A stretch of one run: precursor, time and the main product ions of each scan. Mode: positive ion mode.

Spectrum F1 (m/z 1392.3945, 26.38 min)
1382.2162 / 100%
1364.4086 / 99%
1350.8695 / 86%
1375.0243 / 48%
1358.6233 / 29%

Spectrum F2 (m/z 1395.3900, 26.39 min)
1377.0663 / 100%
1343.5276 / 68%
428.9633 / 57%
1341.5210 / 57%
1384.5200 / 47%
1082.0166 / 44%
1358.0134 / 42%
1383.5977 / 39%
1388.9507 / 39%
1327.3594 / 38%
1344.3611 / 37%
1390.3457 / 33%
1368.5576 / 29%
1381.5448 / 25%
1375.8864 / 24%
1143.8888 / 23%
1255.6881 / 22%
1345.6733 / 20%

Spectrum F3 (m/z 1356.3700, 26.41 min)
431.0524 / 100%
430.0432 / 76%
357.0497 / 73%
355.1145 / 66%
429.0843 / 64%
432.0647 / 59%
356.0901 / 56%
433.0870 / 46%
505.1370 / 40%
342.9598 / 39%
358.0619 / 36%
506.0483 / 36%
359.0703 / 32%
281.0976 / 30%
341.9636 / 29%
504.2007 / 29%
341.0213 / 25%
283.0346 / 23%

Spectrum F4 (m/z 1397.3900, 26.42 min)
1380.0973 / 100%
1144.9287 / 87%
1309.3828 / 71%
1146.1389 / 70%
1338.0945 / 36%
1355.4755 / 34%
1386.3815 / 34%
430.4117 / 31%
1127.6659 / 27%
1345.9843 / 27%
1341.2377 / 23%
544.2607 / 23%
1322.1367 / 20%
822.6482 / 19%
543.0271 / 19%
1342.0431 / 19%
750.8795 / 18%
1347.5635 / 18%

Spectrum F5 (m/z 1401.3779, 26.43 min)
1313.8823 / 100%
1384.1160 / 97%
1180.0963 / 92%
1384.9778 / 92%
1344.4166 / 76%
1314.8081 / 62%
1305.8888 / 46%
1342.1090 / 43%
1037.6511 / 42%
1359.3717 / 42%
1362.5905 / 41%
1373.2382 / 38%
1270.6897 / 36%
1033.8811 / 36%
1363.8180 / 34%
1345.0530 / 33%
1353.0299 / 33%
1116.1309 / 32%

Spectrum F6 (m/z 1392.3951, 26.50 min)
1377.1915 / 100%
1371.3467 / 51%
1383.4199 / 43%
1330.8026 / 40%
1375.8206 / 36%
1378.2245 / 27%
1339.7986 / 26%
1343.3821 / 20%
520.5823 / 19%
1096.0358 / 15%
1329.4756 / 7%

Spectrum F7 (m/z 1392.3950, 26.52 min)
1375.9628 / 100%
1357.2670 / 45%
1332.4940 / 41%
1172.7754 / 34%
1377.3553 / 29%
1366.4474 / 26%
1373.1161 / 20%
1375.0837 / 16%
1385.4563 / 16%
1360.8232 / 14%
1303.7412 / 13%
1388.9933 / 12%
1338.4819 / 12%
948.1178 / 12%
1370.7927 / 11%
1261.6887 / 6%
1380.5662 / 4%

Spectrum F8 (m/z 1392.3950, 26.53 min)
1356.2882 / 100%
1349.6442 / 82%
1374.1710 / 70%
1374.9540 / 52%
1371.3640 / 29%
995.8597 / 29%
1332.9312 / 27%
1073.1183 / 24%
1335.2842 / 24%
1343.8723 / 23%
586.0665 / 21%
1065.5691 / 19%
1021.9612 / 18%
1372.2155 / 14%
1113.9055 / 13%
1275.9624 / 13%
829.7659 / 13%
1357.8058 / 13%

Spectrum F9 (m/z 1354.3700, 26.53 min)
429.0188 / 100%
355.0576 / 92%
431.1353 / 72%
430.0163 / 71%
357.0365 / 68%
356.1122 / 63%
343.0476 / 39%
281.0302 / 38%
505.0640 / 36%
340.9973 / 33%
1337.1082 / 32%
283.0125 / 29%
342.0152 / 29%
432.1413 / 27%
503.0384 / 24%
325.9867 / 23%
504.0576 / 21%
579.0989 / 19%

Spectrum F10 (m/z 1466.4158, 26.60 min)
1431.3231 / 100%
921.8127 / 91%
1420.7360 / 74%
1447.8988 / 63%
1407.2162 / 62%
1426.4745 / 58%
1408.5574 / 55%
1448.7502 / 54%
1282.9874 / 50%
1450.0140 / 47%
1403.5707 / 46%
1133.6194 / 40%
425.3409 / 40%
1396.6484 / 35%
1432.4149 / 34%
1405.9177 / 32%
1080.6318 / 28%
1354.5522 / 28%

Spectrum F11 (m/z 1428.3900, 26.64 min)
429.0406 / 100%
355.0839 / 77%
431.0433 / 73%
430.0451 / 62%
356.0246 / 55%
503.1495 / 44%
505.0981 / 44%
341.0280 / 44%
357.0223 / 39%
432.0687 / 35%
342.0265 / 34%
504.1323 / 30%
326.9529 / 23%
324.9867 / 22%
343.0518 / 21%
358.1187 / 18%
506.1034 / 16%
415.0112 / 16%

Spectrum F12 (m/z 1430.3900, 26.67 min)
1135.9290 / 100%
498.8884 / 99%
183.0210 / 98%
914.8544 / 95%
229.9934 / 92%
582.7382 / 91%
1407.2678 / 88%
820.7469 / 87%
434.4939 / 85%
1077.5640 / 84%
1255.3077 / 84%
676.3425 / 83%
969.4207 / 81%
506.7838 / 81%
112.0234 / 81%
856.3108 / 78%
612.4294 / 76%
361.2799 / 76%

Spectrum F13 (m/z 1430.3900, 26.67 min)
431.0657 / 100%
430.1163 / 89%
429.1026 / 73%
355.0707 / 68%
357.0592 / 65%
432.0625 / 62%
356.1063 / 56%
505.0844 / 48%
343.0493 / 40%
504.1693 / 35%
506.1657 / 34%
341.0502 / 34%
503.0942 / 29%
433.0663 / 29%
358.1040 / 29%
341.9955 / 27%
359.0592 / 24%
1412.7125 / 22%

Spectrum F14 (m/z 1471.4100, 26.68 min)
1427.6313 / 100%
1453.1877 / 83%
1408.5771 / 75%
1459.0067 / 53%
1461.4784 / 50%
1452.1199 / 49%
1099.8800 / 38%
1308.1206 / 35%
1438.8135 / 33%
1453.9897 / 32%
1432.9709 / 32%
1249.2079 / 29%
1411.2108 / 21%
1382.8992 / 9%

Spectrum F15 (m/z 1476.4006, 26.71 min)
1459.5651 / 100%
1451.0773 / 65%
1449.9410 / 61%
1416.5178 / 54%
1115.4380 / 42%
1418.1271 / 42%
1460.2664 / 41%
1421.1262 / 33%
1361.6349 / 31%
1458.5288 / 31%
1188.8237 / 29%
1086.6257 / 29%
1448.7039 / 23%
1445.0601 / 23%
1098.8710 / 21%
1411.5940 / 19%
1255.1890 / 17%
842.2135 / 16%

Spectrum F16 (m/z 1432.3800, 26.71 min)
431.0378 / 100%
357.0692 / 83%
430.1035 / 70%
507.1350 / 66%
431.9951 / 65%
433.0499 / 58%
343.0536 / 52%
429.0442 / 48%
356.1082 / 43%
344.0355 / 42%
1415.2769 / 41%
506.1379 / 40%
358.0867 / 40%
342.0886 / 38%
505.1333 / 38%
434.1069 / 33%
340.9818 / 31%
415.0289 / 28%

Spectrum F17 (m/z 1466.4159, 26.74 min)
1413.1790 / 100%
1415.6799 / 98%
1446.0077 / 96%
1022.1646 / 88%
1417.6561 / 84%
1440.4784 / 65%
1449.2365 / 65%
1411.5599 / 58%
1285.2242 / 46%
1401.9193 / 35%
1457.5364 / 33%
1409.3242 / 26%
1410.2964 / 25%
1351.8157 / 25%
1061.9670 / 24%
1216.9567 / 14%
1405.4148 / 11%

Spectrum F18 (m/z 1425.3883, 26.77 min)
429.1368 / 100%
355.0695 / 98%
341.0581 / 47%
430.1621 / 44%
503.1365 / 39%
356.1536 / 32%
504.0748 / 32%
431.0726 / 32%
505.1084 / 28%
324.9407 / 23%
327.0438 / 19%
342.0374 / 18%
357.0796 / 17%
343.0691 / 12%
1409.2455 / 10%
369.0515 / 9%
414.9986 / 9%
328.1253 / 6%

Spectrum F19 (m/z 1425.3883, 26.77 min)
429.0758 / 100%
355.0689 / 70%
341.0046 / 60%
430.0946 / 47%
503.1251 / 40%
504.1268 / 33%
356.1094 / 28%
342.1155 / 18%
325.0653 / 16%
326.0512 / 12%
1408.3237 / 11%
415.1052 / 10%
369.2512 / 9%
416.0577 / 7%
327.0749 / 6%
577.1090 / 6%
1391.6721 / 6%
295.0372 / 5%

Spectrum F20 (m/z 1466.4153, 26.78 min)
1440.1582 / 100%
1451.4657 / 94%
1419.0444 / 72%
1132.1221 / 48%
1405.3027 / 44%
1450.0646 / 42%
1464.3937 / 37%
1424.3063 / 36%
1407.8206 / 34%
1429.3301 / 32%
1449.1906 / 31%
1447.8573 / 20%
1215.9453 / 17%
1237.9508 / 15%
1421.2081 / 14%
794.8231 / 12%
1417.0990 / 12%

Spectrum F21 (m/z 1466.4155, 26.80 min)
1466.4149 / 100%
1448.1716 / 13%
1449.1483 / 12%
1406.3553 / 10%
1408.3181 / 10%
1193.8671 / 6%
1428.7131 / 5%
1139.7510 / 5%
985.7842 / 5%
1447.1554 / 5%
1334.9614 / 5%
1398.7882 / 4%
1450.0654 / 4%
1405.5005 / 4%
1434.3223 / 4%
1072.2784 / 4%
1275.0469 / 3%
1415.1521 / 3%

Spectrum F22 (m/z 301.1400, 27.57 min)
240.2402 / 100%
245.2018 / 69%
283.2553 / 31%
170.8886 / 12%
238.9567 / 7%
205.2486 / 7%
241.1233 / 6%
189.0246 / 6%
217.0941 / 5%
259.1515 / 4%
267.1513 / 4%

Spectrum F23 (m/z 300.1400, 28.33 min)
283.2253 / 100%
216.1209 / 54%
229.1341 / 54%
81.0396 / 31%
268.2343 / 26%
189.1990 / 25%
150.1633 / 24%
245.1137 / 22%
282.3323 / 17%
225.1705 / 15%
167.8541 / 14%
238.3000 / 14%
148.0879 / 13%
226.0259 / 13%
201.2140 / 11%
187.2154 / 10%
190.2016 / 10%
135.1640 / 9%

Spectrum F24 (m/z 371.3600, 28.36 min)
244.2312 / 100%
260.2923 / 61%
258.2454 / 55%
259.2778 / 49%
288.2798 / 49%
245.2415 / 44%
274.2759 / 40%
234.2333 / 38%
162.1816 / 37%
204.2508 / 36%
216.2044 / 35%
243.1633 / 35%
135.1335 / 34%
190.2165 / 33%
176.1667 / 30%
161.1659 / 30%
230.2191 / 29%
149.1439 / 29%

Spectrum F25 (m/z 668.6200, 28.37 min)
370.3126 / 100%
371.3684 / 66%
369.2963 / 50%
650.4245 / 17%
311.2795 / 13%
651.4889 / 12%
283.3102 / 11%
613.2773 / 10%
633.1248 / 5%
608.6378 / 4%

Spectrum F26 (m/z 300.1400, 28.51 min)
282.3406 / 100%
240.0253 / 44%
283.2852 / 34%
196.1818 / 16%
157.1879 / 13%
81.0124 / 12%
245.1289 / 9%

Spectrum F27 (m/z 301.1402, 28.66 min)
301.1375 / 100%
240.2897 / 18%
283.1532 / 5%
245.1646 / 3%
259.2077 / 3%
282.1422 / 2%
257.2061 / 2%
233.2307 / 1%
201.0085 / 1%
241.2424 / 1%
223.8085 / 1%

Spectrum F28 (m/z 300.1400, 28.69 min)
300.1406 / 100%
282.2804 / 40%
242.1466 / 16%
265.3239 / 15%
264.2612 / 12%
240.2896 / 11%
245.1844 / 10%
200.1074 / 9%
225.1995 / 9%
171.0398 / 6%
195.1891 / 6%
241.1794 / 5%
207.0719 / 4%
214.7589 / 4%
239.0536 / 4%
237.1965 / 3%

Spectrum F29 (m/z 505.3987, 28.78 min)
497.0659 / 100%
487.3930 / 88%
447.2198 / 45%
488.4836 / 35%
253.1165 / 32%
417.2951 / 18%
448.2118 / 16%
445.2741 / 16%
463.2786 / 14%
462.1689 / 14%
387.1156 / 13%
456.8332 / 12%
461.0233 / 12%
446.3713 / 11%
254.1794 / 11%
371.2613 / 11%
471.4471 / 10%
436.9886 / 10%

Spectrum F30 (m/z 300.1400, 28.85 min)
282.2013 / 100%
283.0911 / 95%
259.0867 / 47%
271.2556 / 40%
205.8541 / 39%
241.1441 / 37%
267.2512 / 25%
106.0793 / 22%
177.0919 / 19%
167.9305 / 19%
233.2030 / 14%
199.1996 / 9%
285.0209 / 9%
201.0877 / 6%
170.9222 / 5%

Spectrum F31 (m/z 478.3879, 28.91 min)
460.3087 / 100%
461.2798 / 90%
478.3904 / 77%
447.2458 / 58%
418.4092 / 34%
420.3549 / 31%
415.2377 / 26%
433.3875 / 26%
419.2390 / 22%
443.3390 / 14%
469.4115 / 12%
360.9067 / 11%
421.3523 / 10%
451.3015 / 10%
448.2321 / 9%
441.1317 / 9%
247.1912 / 9%
462.1893 / 8%

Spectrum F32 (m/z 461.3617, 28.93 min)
289.0878 / 100%
303.0784 / 88%
141.1080 / 79%
155.0994 / 61%
307.1196 / 43%
99.0564 / 38%
85.0976 / 36%
321.1944 / 29%
148.9655 / 13%
443.1376 / 12%
113.0778 / 9%
403.0914 / 5%
167.0679 / 4%

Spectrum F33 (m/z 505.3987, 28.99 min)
487.3143 / 100%
253.0198 / 93%
488.2832 / 87%
447.2393 / 58%
497.4650 / 54%
445.2003 / 41%
446.2339 / 27%
387.1378 / 24%
269.0165 / 22%
393.0927 / 20%
437.1026 / 19%
486.2436 / 18%
469.5031 / 17%
462.4059 / 16%
385.0590 / 14%
421.0717 / 12%
463.2230 / 12%
448.4529 / 12%

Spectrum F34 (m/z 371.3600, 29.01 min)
371.3579 / 100%
148.1203 / 3%
162.1357 / 3%
147.1166 / 2%
216.1828 / 2%
244.2133 / 2%
260.2451 / 2%
150.1355 / 2%
136.1199 / 2%
135.1170 / 2%
109.1010 / 2%
261.2487 / 2%
161.1321 / 2%
95.0850 / 2%
149.1321 / 2%
176.1512 / 2%
258.2294 / 2%
110.1041 / 1%

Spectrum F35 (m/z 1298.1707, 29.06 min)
1279.0282 / 100%
1281.0133 / 46%
1280.0370 / 45%
1266.5436 / 41%
1237.9821 / 24%
1249.0624 / 23%
673.5892 / 21%
1268.2076 / 16%
1282.0635 / 14%
1290.0851 / 13%
1287.6335 / 12%
1045.9084 / 12%
1239.9438 / 12%
1282.7100 / 12%

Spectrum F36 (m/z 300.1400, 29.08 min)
245.2249 / 100%
282.3490 / 84%
244.1700 / 67%
189.1729 / 65%
240.0872 / 63%
159.1932 / 55%
230.1870 / 41%
199.1935 / 39%
210.2676 / 39%
135.1523 / 37%
176.2100 / 36%
217.8969 / 36%
241.2523 / 35%
284.2474 / 35%
268.1521 / 34%
173.0614 / 32%
136.1165 / 32%
232.1751 / 28%

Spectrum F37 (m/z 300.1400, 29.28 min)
282.2069 / 100%
283.1378 / 81%
245.0739 / 58%
200.1320 / 29%
243.1028 / 23%
238.9483 / 23%
269.2865 / 20%
237.1239 / 18%
281.2784 / 15%
113.9957 / 12%

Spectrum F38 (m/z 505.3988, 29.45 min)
487.4099 / 100%
496.8071 / 81%
488.3833 / 63%
447.4775 / 41%
253.0814 / 32%
446.3595 / 24%
445.1949 / 24%
387.0212 / 23%
388.0905 / 12%
463.2181 / 12%
491.8367 / 12%
389.0396 / 12%
497.6898 / 11%
469.1540 / 10%
462.1015 / 9%
393.3080 / 9%
419.8625 / 9%
489.4977 / 8%

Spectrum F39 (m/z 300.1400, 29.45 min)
199.1108 / 100%
240.0424 / 92%
283.3162 / 86%
272.2410 / 51%
241.0443 / 46%
171.1115 / 45%
232.1853 / 36%
226.2808 / 29%
282.0686 / 23%
189.1236 / 22%
268.2160 / 22%
241.8342 / 20%
258.7934 / 17%
255.1970 / 15%
265.0337 / 15%
190.1992 / 14%
93.0743 / 13%

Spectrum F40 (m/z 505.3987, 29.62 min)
488.4656 / 100%
487.4600 / 89%
445.2110 / 60%
447.3905 / 52%
496.9719 / 36%
420.8992 / 25%
446.2263 / 21%
469.3456 / 21%
419.9391 / 19%
463.3637 / 17%
489.3996 / 17%
387.1295 / 16%
448.2097 / 16%
342.0162 / 16%
283.0796 / 15%
428.0761 / 14%
497.6816 / 13%
253.0441 / 12%

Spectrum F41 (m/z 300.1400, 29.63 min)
283.2224 / 100%
282.1190 / 86%
242.2197 / 49%
245.1060 / 48%
167.9306 / 44%
257.1280 / 30%
256.2828 / 27%
172.2024 / 23%
214.1111 / 18%
240.9717 / 16%
208.1339 / 15%
199.1093 / 14%
111.0388 / 13%
127.1296 / 10%
239.8767 / 10%

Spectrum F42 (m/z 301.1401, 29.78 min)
240.2796 / 100%
245.1521 / 35%
241.1108 / 18%
259.2556 / 17%
171.0809 / 12%
272.0171 / 10%
284.2043 / 9%
242.1216 / 9%
283.3560 / 9%
243.0105 / 8%
227.0847 / 7%
199.1047 / 6%
162.9971 / 5%
247.1996 / 5%
188.9662 / 4%

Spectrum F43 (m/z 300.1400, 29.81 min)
245.1931 / 100%
232.7962 / 92%
283.2301 / 90%
281.1029 / 45%
264.3338 / 42%
188.1362 / 42%
240.0920 / 32%
282.1652 / 31%
258.1255 / 30%
242.0604 / 27%
124.0781 / 19%
114.8527 / 18%
242.8557 / 17%
237.2836 / 16%
257.1676 / 5%

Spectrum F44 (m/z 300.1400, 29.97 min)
245.1506 / 100%
253.9235 / 54%
283.2765 / 38%
168.0436 / 23%
206.1371 / 11%
242.2057 / 10%
281.2747 / 8%
243.0030 / 6%

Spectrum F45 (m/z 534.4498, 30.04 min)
517.4140 / 100%
516.5003 / 68%
476.2376 / 63%
186.0959 / 43%
477.2093 / 41%
475.3917 / 26%
417.3007 / 22%
498.5095 / 21%
256.2687 / 18%
474.4498 / 16%
493.2497 / 14%
415.4825 / 14%
450.0400 / 13%
499.3599 / 13%
515.8356 / 12%
488.5207 / 12%
518.2425 / 11%
490.4683 / 11%

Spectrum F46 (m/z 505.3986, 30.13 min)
487.3255 / 100%
445.1638 / 58%
497.0532 / 56%
488.2402 / 53%
253.1145 / 33%
447.1524 / 32%
389.0308 / 27%
463.9417 / 24%
469.0838 / 22%
469.9780 / 17%
446.1978 / 16%
420.3346 / 14%
448.1942 / 13%
421.1729 / 12%
387.1910 / 12%
495.9974 / 12%
193.0975 / 11%
378.1938 / 11%

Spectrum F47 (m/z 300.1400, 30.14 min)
245.0033 / 100%
243.2326 / 74%
239.9036 / 69%
283.2567 / 64%
264.1329 / 64%
255.0439 / 50%
214.8741 / 43%
282.2397 / 35%
188.8818 / 31%
168.0045 / 30%
246.2112 / 24%
241.0404 / 21%
106.0141 / 17%
197.0718 / 16%
217.0304 / 11%
268.2210 / 10%

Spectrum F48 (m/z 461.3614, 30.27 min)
289.1067 / 100%
303.0842 / 84%
141.1031 / 77%
155.1309 / 59%
99.0872 / 40%
307.1780 / 37%
85.0948 / 34%
321.1922 / 28%
148.9433 / 11%
443.3262 / 8%
403.2300 / 7%
113.1082 / 7%
83.0799 / 6%
401.1149 / 5%

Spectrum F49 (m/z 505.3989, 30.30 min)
505.4017 / 100%
496.8001 / 77%
445.2340 / 54%
487.4272 / 53%
447.2040 / 36%
488.3585 / 28%
253.0671 / 28%
497.5760 / 14%
446.0704 / 13%
359.2823 / 12%
372.0399 / 12%
386.3304 / 12%
463.2269 / 12%
387.1841 / 11%
283.1258 / 10%
420.1066 / 10%
320.8078 / 9%
476.0779 / 9%

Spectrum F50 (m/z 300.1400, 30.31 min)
240.0360 / 100%
245.1553 / 76%
283.1621 / 46%
189.1788 / 41%
242.0367 / 34%
258.2732 / 32%
226.0637 / 30%
282.3211 / 29%
266.0666 / 20%
156.9295 / 19%
170.8680 / 12%
241.0308 / 7%

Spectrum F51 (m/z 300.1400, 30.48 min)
283.1870 / 100%
282.2423 / 77%
239.1043 / 37%
183.0913 / 28%
242.9189 / 18%
193.2109 / 16%
215.2464 / 16%
166.1756 / 14%
225.1772 / 13%
258.1560 / 10%
245.2439 / 10%
240.0445 / 9%
241.8906 / 9%
213.1844 / 8%

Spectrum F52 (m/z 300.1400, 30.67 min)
283.3169 / 100%
282.2529 / 72%
254.0349 / 69%
245.1161 / 60%
240.2301 / 38%
198.9947 / 33%
170.9443 / 16%
266.0739 / 14%

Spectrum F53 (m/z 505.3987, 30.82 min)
505.3981 / 100%
487.3329 / 50%
488.3067 / 40%
447.3218 / 33%
496.8495 / 28%
445.1721 / 25%
386.7937 / 24%
497.5567 / 22%
252.9400 / 20%
446.1975 / 17%
385.0304 / 13%
469.1034 / 12%
389.2847 / 12%
448.2022 / 12%
420.6891 / 11%
379.1069 / 7%
437.1173 / 7%
417.2684 / 7%

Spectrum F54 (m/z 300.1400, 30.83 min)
245.2393 / 100%
214.9082 / 81%
283.2142 / 79%
282.0674 / 69%
240.1476 / 68%
195.1374 / 47%
242.0653 / 25%
199.2045 / 20%
124.1254 / 8%

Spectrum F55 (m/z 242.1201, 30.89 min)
182.0962 / 100%
224.2132 / 38%
200.1693 / 28%
183.1611 / 10%
156.0600 / 6%
185.2022 / 5%
197.2082 / 5%
184.2057 / 4%

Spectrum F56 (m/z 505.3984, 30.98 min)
496.7836 / 100%
487.2928 / 89%
447.1345 / 65%
497.4688 / 64%
387.0906 / 62%
446.0333 / 58%
488.1920 / 52%
445.1850 / 52%
253.0534 / 45%
461.1663 / 35%
420.9837 / 29%
419.8642 / 29%
469.0516 / 28%
389.3075 / 26%
388.4387 / 25%
436.7328 / 23%
448.2355 / 21%
329.2594 / 18%

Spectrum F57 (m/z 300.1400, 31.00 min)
282.1914 / 100%
256.2513 / 54%
171.0206 / 43%
272.2076 / 30%
240.0528 / 29%
265.0638 / 21%
186.9954 / 15%
214.7557 / 12%
283.3492 / 10%

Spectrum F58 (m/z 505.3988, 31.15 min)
496.7808 / 100%
447.3778 / 84%
487.4079 / 63%
488.3437 / 63%
497.4798 / 45%
253.0327 / 38%
389.1516 / 33%
444.9776 / 31%
387.1986 / 26%
463.2019 / 24%
371.2102 / 14%
417.2437 / 14%
478.2483 / 13%
431.3781 / 13%
420.0239 / 13%
494.2632 / 12%
311.2291 / 12%
489.3349 / 12%

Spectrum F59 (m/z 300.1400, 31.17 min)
245.1383 / 100%
232.1559 / 78%
243.1214 / 55%
291.3548 / 49%
188.8978 / 27%
240.0578 / 27%
225.2537 / 26%
195.1803 / 21%
99.8608 / 21%
282.1241 / 19%
182.1705 / 17%
207.0608 / 15%
81.0105 / 15%
253.1314 / 15%
241.9754 / 13%

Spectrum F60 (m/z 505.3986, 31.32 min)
497.0874 / 100%
487.3483 / 40%
488.1630 / 39%
445.2407 / 31%
447.3609 / 27%
446.6803 / 23%
386.9928 / 20%
389.1851 / 12%
253.0016 / 10%
467.2206 / 10%
420.8564 / 9%
461.1233 / 9%
419.8824 / 9%
270.7227 / 8%
388.1628 / 8%
423.3651 / 7%
468.9808 / 6%
174.1055 / 6%

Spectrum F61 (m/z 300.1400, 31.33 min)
283.2444 / 100%
282.3368 / 42%
245.1658 / 42%
241.2591 / 26%
157.1809 / 15%
171.1173 / 13%
242.8495 / 13%
206.1959 / 12%
254.9715 / 8%
240.2409 / 5%

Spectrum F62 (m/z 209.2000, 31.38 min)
148.9659 / 100%
190.9948 / 84%
167.0558 / 48%
182.1926 / 31%
139.1470 / 20%
100.1382 / 10%

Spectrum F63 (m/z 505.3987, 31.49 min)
488.3062 / 100%
487.4434 / 62%
497.1088 / 59%
447.1812 / 52%
387.1087 / 41%
445.1552 / 29%
253.0425 / 25%
448.1536 / 18%
407.6664 / 15%
174.1416 / 13%
385.2180 / 11%
387.9879 / 11%
446.2283 / 11%
469.0338 / 11%
390.1035 / 10%
437.1510 / 10%
389.1479 / 9%
459.1180 / 8%

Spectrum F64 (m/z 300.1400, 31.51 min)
283.2153 / 100%
282.1284 / 43%
245.0340 / 32%
243.0971 / 29%
202.1945 / 19%
209.0222 / 16%
242.1482 / 15%
215.1345 / 11%
97.0267 / 8%

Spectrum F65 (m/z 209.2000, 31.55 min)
148.9987 / 100%
191.0280 / 79%
166.9616 / 64%
139.1266 / 21%
100.1326 / 10%

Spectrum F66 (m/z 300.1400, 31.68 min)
283.0824 / 100%
282.1909 / 64%
213.0507 / 21%
284.0576 / 21%
240.0746 / 20%
263.9699 / 14%
245.0486 / 14%
219.0291 / 9%
186.0313 / 6%

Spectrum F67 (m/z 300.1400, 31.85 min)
281.7159 / 100%
239.9815 / 39%
245.1083 / 38%
283.1939 / 32%
282.3283 / 27%
240.9858 / 27%
205.0894 / 18%
185.0689 / 13%
171.1063 / 12%
256.1105 / 11%
116.0451 / 10%
255.2232 / 10%

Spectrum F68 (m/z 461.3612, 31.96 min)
289.0642 / 100%
141.0981 / 87%
303.1690 / 83%
155.1621 / 64%
99.0928 / 49%
307.1392 / 45%
85.0885 / 43%
321.1424 / 32%
148.9987 / 14%
443.2645 / 10%
83.0887 / 10%
401.1363 / 8%
403.1580 / 7%
301.3359 / 4%
167.1013 / 4%

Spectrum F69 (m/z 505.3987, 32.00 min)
505.3987 / 100%
487.4048 / 34%
488.2805 / 25%
445.2729 / 25%
497.2178 / 24%
447.0922 / 18%
253.0293 / 18%
446.2752 / 18%
387.1220 / 16%
385.1811 / 12%
470.1739 / 11%
419.9727 / 11%
448.0378 / 9%
463.1984 / 8%
423.1407 / 8%
283.1367 / 7%
427.6593 / 6%
393.0161 / 6%

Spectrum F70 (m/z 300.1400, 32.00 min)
282.1800 / 100%
245.1933 / 58%
168.1440 / 48%
283.1913 / 38%
194.0176 / 24%
258.2416 / 20%
139.0649 / 20%
271.9101 / 19%
242.1321 / 14%
283.9764 / 9%
239.7861 / 9%

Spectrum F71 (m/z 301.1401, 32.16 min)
240.2939 / 100%
150.0424 / 16%
284.2021 / 14%
245.1533 / 13%
171.1115 / 8%
260.1901 / 7%
241.1100 / 6%
159.9598 / 6%
109.1465 / 6%
258.0125 / 5%
283.1495 / 4%

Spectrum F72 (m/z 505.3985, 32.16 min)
496.9806 / 100%
505.3932 / 96%
487.3709 / 78%
488.3730 / 65%
445.2602 / 45%
447.0215 / 43%
386.9275 / 34%
253.0994 / 28%
446.0774 / 21%
469.0980 / 19%
447.9397 / 17%
470.2999 / 17%
385.3122 / 16%
315.3922 / 16%
268.9856 / 16%
390.1305 / 16%
341.2078 / 13%
449.3558 / 12%

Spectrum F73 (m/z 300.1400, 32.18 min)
241.2823 / 100%
283.2225 / 92%
243.1710 / 71%
245.1078 / 57%
240.0070 / 45%
254.1136 / 36%
242.1607 / 26%
228.2902 / 15%
246.1411 / 13%

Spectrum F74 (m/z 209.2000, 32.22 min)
149.0298 / 100%
191.1745 / 68%
167.1412 / 44%
182.2149 / 31%
100.1293 / 15%
153.1580 / 6%

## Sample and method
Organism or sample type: Homo sapiens
MS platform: LTQ Velos ETD
Clinical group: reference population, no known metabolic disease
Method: LC-MS/MS lipidomics, positive mode
Material: cerebrospinal fluid
Title: Undiagnosed Disease Network Study Results, CSF lipidomics and metabolomics
